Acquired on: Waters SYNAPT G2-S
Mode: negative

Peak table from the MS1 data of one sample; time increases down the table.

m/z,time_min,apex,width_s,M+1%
397.326,11.43,3.4e2,4,-
397.332,11.43,2.3e2,6,-
411.217,11.51,4.0e2,9,-
397.221,11.53,3.2e3,10,26
353.140,11.53,2.7e2,6,-
321.170,11.58,2.2e3,13,19
836.576,11.58,4.4e2,20,-
489.207,11.58,4.3e2,9,31
353.137,11.58,4.0e2,9,-
323.186,11.59,1.0e3,9,13
362.166,11.59,3.4e2,6,-
378.149,11.63,2.8e2,6,-
361.162,11.65,1.3e3,8,-
266.148,11.65,4.4e2,15,-
399.187,11.65,2.4e2,10,-
441.247,11.66,1.6e3,9,27
409.230,11.66,3.2e2,4,-
301.155,11.70,2.9e2,11,-
356.155,11.71,2.5e2,21,-
485.272,11.76,1.3e3,8,22
529.297,11.78,5.7e2,13,-
112.986,11.78,5.0e2,11,-
573.322,11.78,3.5e2,13,-
411.344,11.78,3.5e2,5,-
541.023,11.78,3.2e2,14,-
280.970,11.81,4.0e2,23,-
367.213,11.83,5.5e2,11,-
187.096,11.83,2.9e2,18,-
529.058,11.83,2.5e2,40,-
183.011,11.85,2.4e2,24,-
381.172,11.88,3.5e2,8,-
321.209,11.88,3.0e2,20,-
130.040,11.90,3.4e2,7,-
339.195,11.93,3.4e2,7,-
379.153,11.94,5.0e2,14,-
547.007,11.98,2.7e2,28,-
313.165,11.99,5.5e2,10,-
144.922,11.99,3.2e2,26,-
207.991,12.01,4.0e2,11,-
411.235,12.03,4.8e2,9,-
